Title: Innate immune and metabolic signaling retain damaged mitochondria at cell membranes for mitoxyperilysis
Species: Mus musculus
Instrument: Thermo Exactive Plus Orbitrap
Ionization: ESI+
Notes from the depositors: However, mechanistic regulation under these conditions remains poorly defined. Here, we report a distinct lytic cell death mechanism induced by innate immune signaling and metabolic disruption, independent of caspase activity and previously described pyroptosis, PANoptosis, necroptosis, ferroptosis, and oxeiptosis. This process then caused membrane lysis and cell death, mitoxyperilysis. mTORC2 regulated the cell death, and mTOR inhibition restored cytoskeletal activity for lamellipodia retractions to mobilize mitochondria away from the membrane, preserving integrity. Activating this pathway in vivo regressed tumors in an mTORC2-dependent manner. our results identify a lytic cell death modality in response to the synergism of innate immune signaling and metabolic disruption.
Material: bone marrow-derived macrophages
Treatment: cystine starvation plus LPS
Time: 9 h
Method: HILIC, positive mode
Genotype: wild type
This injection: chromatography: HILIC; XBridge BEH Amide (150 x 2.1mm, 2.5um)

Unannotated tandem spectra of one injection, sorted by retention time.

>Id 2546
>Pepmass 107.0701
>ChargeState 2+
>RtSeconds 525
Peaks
[63.0442,62] | [66.0339,999] | [79.0541,151] | [80.0493,132] | [89.0596,655]
[91.0541,80] | [105.0698,71] | [109.0647,35]

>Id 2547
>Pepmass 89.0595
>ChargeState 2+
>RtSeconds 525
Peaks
[51.3076,20] | [58.0290,225] | [59.8700,24] | [63.1645,20] | [71.0685,59]
[72.0443,508] | [77.8843,21] | [79.9324,22] | [81.8101,25] | [84.9918,21]
[89.0596,999] | [95.6857,23] | [98.0779,26]

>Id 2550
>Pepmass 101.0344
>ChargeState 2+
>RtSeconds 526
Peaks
[55.0545,39] | [57.0701,102] | [59.0606,999] | [60.0446,131] | [101.0345,65]

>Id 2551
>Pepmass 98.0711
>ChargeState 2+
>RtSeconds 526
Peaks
[54.0341,129] | [56.0372,35] | [56.0497,31] | [57.0212,17] | [57.0450,231]
[71.0603,35] | [81.0447,495] | [98.0712,999]

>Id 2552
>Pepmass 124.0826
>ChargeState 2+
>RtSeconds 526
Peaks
[56.0497,172] | [70.0651,113] | [80.0494,266] | [81.0446,217] | [81.0528,734]
[82.0524,368] | [83.0239,150] | [83.0559,572] | [83.0602,999] | [97.0477,167]
[97.0760,294] | [107.0320,81] | [107.0603,220]

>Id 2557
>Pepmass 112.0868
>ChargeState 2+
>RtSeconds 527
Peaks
[54.0341,11] | [56.0497,5] | [59.0606,11] | [68.0495,16] | [69.0448,7]
[70.0526,35] | [70.0651,108] | [70.9579,9] | [71.0240,6] | [71.0366,32]
[71.0604,56] | [84.0556,6] | [85.0760,49] | [95.0603,44] | [95.0855,10]
[112.0868,999]

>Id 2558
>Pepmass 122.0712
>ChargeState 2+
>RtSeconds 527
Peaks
[54.0341,69] | [56.0498,14] | [58.0290,16] | [62.9292,23] | [68.0495,10]
[81.0447,171] | [82.0525,115] | [95.0603,67] | [104.0705,24] | [105.0447,7]
[122.0712,999]

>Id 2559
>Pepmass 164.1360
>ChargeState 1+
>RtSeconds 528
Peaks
[54.0341,46] | [80.0493,44] | [81.0446,46] | [90.0630,36] | [122.0712,47]
[123.0552,999]

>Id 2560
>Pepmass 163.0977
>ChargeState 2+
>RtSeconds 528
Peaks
[54.0341,999] | [55.0545,317] | [57.0701,730] | [81.0447,665] | [82.0525,96]
[83.0854,53] | [89.0596,691] | [95.0603,43] | [101.0960,108] | [107.0701,100]
[110.0711,43] | [122.0712,598] | [123.0789,133] | [136.0869,118] | [140.0815,44]
[163.0977,747]

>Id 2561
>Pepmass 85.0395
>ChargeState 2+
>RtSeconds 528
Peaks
[56.0497,5] | [57.0450,20] | [58.0654,39] | [68.0495,78] | [85.0396,999]

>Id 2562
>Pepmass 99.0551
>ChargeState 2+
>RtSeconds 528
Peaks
[54.0341,23] | [56.0497,217] | [57.0450,360] | [58.0290,111] | [58.0653,76]
[71.0604,59] | [72.0443,132] | [81.0446,21] | [81.0697,20] | [82.0286,32]
[82.0480,62] | [82.0650,258] | [99.0552,999]

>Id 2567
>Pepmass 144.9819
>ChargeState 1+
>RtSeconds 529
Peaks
[62.9292,149] | [103.9554,39] | [121.9660,999]

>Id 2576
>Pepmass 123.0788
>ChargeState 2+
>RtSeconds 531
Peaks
[78.0338,47] | [80.0494,822] | [82.0525,999] | [96.0443,189] | [106.0287,69]
[123.0793,43]

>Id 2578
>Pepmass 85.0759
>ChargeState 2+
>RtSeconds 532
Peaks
[57.0449,13] | [58.0654,91] | [68.0495,186] | [85.0760,999]

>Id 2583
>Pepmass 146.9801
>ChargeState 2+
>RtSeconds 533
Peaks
[64.9273,159] | [105.9536,44] | [123.9643,999]

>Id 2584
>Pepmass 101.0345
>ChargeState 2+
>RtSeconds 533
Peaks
[55.0545,40] | [57.0701,100] | [59.0606,999] | [60.0446,129] | [101.0345,68]

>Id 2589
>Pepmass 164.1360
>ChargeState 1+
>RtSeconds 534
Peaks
[57.0701,33] | [58.0735,30] | [80.0494,43] | [122.0712,35] | [123.0552,999]

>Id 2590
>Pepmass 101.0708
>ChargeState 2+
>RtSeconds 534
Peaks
[55.0545,41] | [57.0701,118] | [59.0606,999] | [60.0446,135] | [101.0709,109]

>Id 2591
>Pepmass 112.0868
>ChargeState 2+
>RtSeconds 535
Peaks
[54.0341,11] | [59.0606,12] | [68.0495,21] | [70.0525,28] | [70.0651,115]
[70.9579,13] | [71.0239,9] | [71.0366,26] | [71.0604,71] | [84.0555,10]
[85.0759,50] | [88.9683,7] | [95.0238,7] | [95.0603,48] | [95.0854,15]
[112.0868,999]

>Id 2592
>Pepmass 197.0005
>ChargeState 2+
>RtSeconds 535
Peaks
[70.9578,134] | [72.9370,40] | [88.9683,61] | [90.9476,32] | [111.9843,682]
[113.9637,33] | [129.9950,242] | [132.9582,622] | [150.9688,999] | [155.0926,30]
[155.9741,755] | [168.9794,37] | [173.9848,638]

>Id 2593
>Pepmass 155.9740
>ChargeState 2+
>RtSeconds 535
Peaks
[58.0654,999] | [70.9579,55] | [83.0491,80] | [111.9843,60] | [132.9582,150]
[150.9688,226]

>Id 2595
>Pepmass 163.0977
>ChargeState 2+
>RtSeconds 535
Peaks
[54.0341,737] | [55.0545,332] | [57.0701,999] | [63.0442,35] | [77.0699,32]
[81.0447,646] | [83.0855,111] | [89.0596,993] | [95.0603,63] | [101.0961,159]
[107.0702,171] | [110.0711,42] | [121.0762,36] | [122.0712,482] | [123.0790,131]
[134.7080,35] | [136.0870,127] | [137.7770,34] | [140.0819,37] | [146.0714,43]
[148.8753,32] | [163.0977,895]

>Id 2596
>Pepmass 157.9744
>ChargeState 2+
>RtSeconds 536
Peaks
[57.9350,71] | [75.9453,53] | [93.9558,77] | [98.9611,36] | [116.9718,999]
[131.9953,91] | [134.9585,100] | [152.9691,374] | [170.9797,56] | [175.9852,46]

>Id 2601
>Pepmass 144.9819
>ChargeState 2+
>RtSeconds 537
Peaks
[62.9292,166] | [103.9554,44] | [121.9661,999]

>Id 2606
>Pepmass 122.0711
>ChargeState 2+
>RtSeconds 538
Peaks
[54.0341,66] | [56.0497,19] | [58.0290,18] | [62.9292,30] | [68.0495,11]
[81.0446,150] | [82.0525,107] | [95.0603,80] | [104.0705,34] | [105.0446,11]
[122.0712,999]

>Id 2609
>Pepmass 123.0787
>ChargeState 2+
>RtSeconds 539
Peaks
[78.0337,58] | [80.0494,999] | [82.0524,661] | [96.0442,241] | [106.0286,86]

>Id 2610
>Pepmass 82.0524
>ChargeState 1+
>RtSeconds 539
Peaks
[54.0341,327] | [55.0375,632] | [67.0291,108] | [67.0417,122] | [82.0525,999]

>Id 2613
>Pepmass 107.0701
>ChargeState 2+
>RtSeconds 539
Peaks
[63.0442,61] | [66.0339,975] | [79.0541,124] | [80.0494,192] | [89.0596,999]
[91.0541,230] | [105.0697,53] | [119.0604,52]

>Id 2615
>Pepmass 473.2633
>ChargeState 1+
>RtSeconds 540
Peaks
[59.0606,999]

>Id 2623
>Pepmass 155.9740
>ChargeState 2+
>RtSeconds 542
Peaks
[58.0654,999] | [70.9579,81] | [83.0490,80] | [88.9683,33] | [111.9843,102]
[132.9582,228] | [150.9688,293]

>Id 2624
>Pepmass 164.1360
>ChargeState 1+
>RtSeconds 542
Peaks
[80.0493,45] | [122.0711,33] | [123.0552,999]

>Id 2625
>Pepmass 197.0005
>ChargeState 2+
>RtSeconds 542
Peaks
[70.9578,169] | [72.9370,38] | [88.9683,55] | [90.9477,31] | [111.9843,723]
[113.9636,44] | [114.9474,36] | [129.9949,229] | [132.9581,685] | [150.9687,999]
[155.9741,787] | [168.9791,31] | [173.9847,708]

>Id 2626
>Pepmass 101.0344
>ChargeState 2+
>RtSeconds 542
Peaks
[55.0545,49] | [57.0701,140] | [59.0606,999] | [60.0446,122] | [101.0345,63]

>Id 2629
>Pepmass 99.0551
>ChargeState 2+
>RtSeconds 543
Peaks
[54.0340,22] | [55.0544,18] | [56.0497,182] | [57.0450,354] | [58.0290,98]
[58.0653,62] | [71.0604,63] | [72.0444,112] | [81.0446,11] | [81.0698,20]
[82.0286,29] | [82.0480,49] | [82.0650,200] | [99.0552,999]

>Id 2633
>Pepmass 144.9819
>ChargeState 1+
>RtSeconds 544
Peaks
[62.9292,156] | [86.0600,33] | [103.9554,40] | [121.9661,999]

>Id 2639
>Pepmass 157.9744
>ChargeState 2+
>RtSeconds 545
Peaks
[57.9350,72] | [75.9452,45] | [93.9558,67] | [98.9612,32] | [116.9718,999]
[131.9953,87] | [134.9585,82] | [152.9691,389] | [170.9795,56] | [175.9851,41]

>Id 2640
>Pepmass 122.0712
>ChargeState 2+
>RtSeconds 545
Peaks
[54.0341,77] | [56.0498,26] | [57.0337,11] | [58.0290,16] | [62.9292,27]
[68.0495,11] | [81.0447,148] | [82.0525,123] | [95.0603,57] | [104.0705,46]
[105.0447,9] | [122.0712,999]

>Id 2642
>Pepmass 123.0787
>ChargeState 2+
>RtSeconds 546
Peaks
[78.0338,65] | [80.0494,999] | [82.0525,567] | [96.0443,235] | [106.0286,79]

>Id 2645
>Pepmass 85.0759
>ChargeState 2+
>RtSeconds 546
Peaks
[50.8310,11] | [57.0449,30] | [57.1648,12] | [58.0653,68] | [60.1603,15]
[64.1078,15] | [68.0496,130] | [85.0760,999] | [92.0859,15] | [102.4050,14]

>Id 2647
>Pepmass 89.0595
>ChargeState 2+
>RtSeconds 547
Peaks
[58.0290,799] | [71.0685,115] | [72.0444,999] | [72.0808,39] | [87.0040,38]
[89.0596,913]

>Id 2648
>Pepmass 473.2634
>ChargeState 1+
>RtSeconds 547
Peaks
[59.0606,999]

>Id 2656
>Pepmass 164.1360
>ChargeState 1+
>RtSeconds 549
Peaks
[58.0735,34] | [80.0494,39] | [123.0552,999]

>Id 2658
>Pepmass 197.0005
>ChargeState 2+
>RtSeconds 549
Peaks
[70.9578,153] | [72.9371,37] | [88.9684,67] | [90.9476,35] | [111.9843,731]
[114.9475,37] | [129.9950,219] | [132.9582,645] | [150.9688,999] | [155.9741,731]
[173.9847,674]

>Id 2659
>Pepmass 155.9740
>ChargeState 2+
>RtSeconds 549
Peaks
[58.0654,999] | [70.9578,72] | [83.0490,86] | [88.9683,33] | [111.9843,82]
[132.9582,220] | [150.9687,274]

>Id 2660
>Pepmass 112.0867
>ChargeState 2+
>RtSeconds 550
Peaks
[54.0341,9] | [56.0496,6] | [59.0605,11] | [67.0542,6] | [68.0495,16]
[69.0448,5] | [70.0525,23] | [70.0651,104] | [70.9578,22] | [71.0239,6]
[71.0365,19] | [71.0603,48] | [84.0555,7] | [85.0759,51] | [88.9683,10]
[89.0018,8] | [95.0239,9] | [95.0603,43] | [95.0854,35] | [112.0868,999]

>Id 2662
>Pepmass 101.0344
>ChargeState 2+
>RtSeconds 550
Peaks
[55.0545,46] | [57.0701,156] | [59.0606,999] | [60.0446,114] | [101.0345,61]

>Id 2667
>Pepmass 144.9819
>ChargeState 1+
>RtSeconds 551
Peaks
[62.9292,159] | [86.0600,34] | [103.9554,44] | [121.9661,999]

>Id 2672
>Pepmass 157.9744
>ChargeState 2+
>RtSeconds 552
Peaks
[57.9350,78] | [75.9452,51] | [93.9558,77] | [98.9611,30] | [116.9718,999]
[131.9953,95] | [134.9585,98] | [152.9691,409] | [170.9796,54] | [175.9851,50]

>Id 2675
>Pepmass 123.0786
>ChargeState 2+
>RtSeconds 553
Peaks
[78.0338,82] | [80.0493,999] | [82.0524,299] | [96.0442,230] | [106.0286,65]

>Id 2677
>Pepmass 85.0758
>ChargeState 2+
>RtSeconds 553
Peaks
[53.0795,13] | [57.0450,29] | [58.0653,97] | [60.3254,15] | [62.9890,15]
[65.3658,16] | [65.4263,15] | [68.0495,172] | [70.2697,15] | [72.7684,16]
[74.4987,16] | [76.7137,17] | [85.0759,999] | [92.3560,17] | [101.6085,17]

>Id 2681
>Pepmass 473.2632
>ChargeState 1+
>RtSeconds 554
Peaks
[59.0606,999]

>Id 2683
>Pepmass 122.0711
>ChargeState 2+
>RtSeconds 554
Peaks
[54.0341,67] | [56.0497,36] | [57.0337,12] | [58.0289,14] | [62.9292,34]
[68.0495,10] | [81.0446,163] | [82.0525,112] | [94.0650,15] | [95.0603,61]
[104.0704,55] | [105.0445,9] | [122.0711,999]

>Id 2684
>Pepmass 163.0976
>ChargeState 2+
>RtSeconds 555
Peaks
[54.0341,397] | [55.0545,358] | [57.0701,999] | [58.2265,31] | [81.0446,216]
[83.0855,72] | [89.0596,830] | [101.0961,177] | [107.0702,137] | [111.3492,31]
[122.0712,240] | [123.3277,32] | [133.8711,33] | [160.8759,36] | [163.0976,293]
[179.4379,37]

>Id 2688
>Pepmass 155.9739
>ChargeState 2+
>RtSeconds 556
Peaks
[58.0653,999] | [70.9578,114] | [72.9370,32] | [83.0490,91] | [88.9683,44]
[111.9842,123] | [129.9949,34] | [132.9581,288] | [150.9687,358]

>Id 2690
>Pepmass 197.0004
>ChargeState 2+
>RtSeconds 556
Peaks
[70.9578,149] | [72.9370,33] | [88.9683,63] | [111.9843,658] | [113.9635,42]
[114.9473,37] | [129.9949,251] | [132.9581,627] | [150.9687,999] | [155.9740,694]
[168.9791,37] | [173.9846,641]

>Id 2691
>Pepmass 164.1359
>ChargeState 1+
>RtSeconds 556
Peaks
[57.0701,36] | [80.0494,42] | [123.0552,999]

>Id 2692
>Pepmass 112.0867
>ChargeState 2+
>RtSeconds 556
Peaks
[54.0341,9] | [59.0606,8] | [67.0542,9] | [68.0494,11] | [70.0651,106]
[70.9579,38] | [71.0239,6] | [71.0365,13] | [71.0604,48] | [84.0554,5]
[85.0760,48] | [88.9683,13] | [89.0018,12] | [95.0241,13] | [95.0603,45]
[95.0854,50] | [98.0072,7] | [112.0868,999]

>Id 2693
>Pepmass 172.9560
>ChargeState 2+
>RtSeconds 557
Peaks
[90.9031,460] | [108.9137,102] | [131.9297,517] | [149.9403,999] | [167.9507,67]

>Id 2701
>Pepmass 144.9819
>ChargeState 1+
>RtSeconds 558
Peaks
[62.9292,152] | [86.0599,31] | [103.9554,40] | [121.9661,999]

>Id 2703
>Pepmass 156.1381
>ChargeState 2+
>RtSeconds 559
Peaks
[58.0653,999] | [70.9578,108] | [83.0490,84] | [88.9683,39] | [111.9843,113]
[132.9581,277] | [150.9687,328] | [156.1381,290]

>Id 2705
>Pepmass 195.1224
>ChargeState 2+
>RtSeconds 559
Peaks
[89.0596,999] | [107.0702,41] | [109.9890,86] | [130.9628,67] | [133.0858,115]
[148.9734,95] | [153.9787,77] | [171.9893,91] | [195.1228,30]

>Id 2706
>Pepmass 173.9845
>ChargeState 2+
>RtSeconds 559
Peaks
[70.9578,92] | [72.9371,53] | [87.0552,46] | [90.9032,77] | [111.9843,222]
[129.9948,198] | [131.9297,44] | [131.9742,999] | [132.9296,35] | [132.9581,450]
[147.0665,48] | [149.9403,81] | [149.9847,559] | [150.9439,57] | [150.9687,566]
[155.9742,215] | [173.9846,291] | [191.9954,60]

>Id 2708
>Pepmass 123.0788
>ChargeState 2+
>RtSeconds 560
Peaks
[80.0494,999] | [82.0524,932] | [96.0442,244] | [106.0286,64]
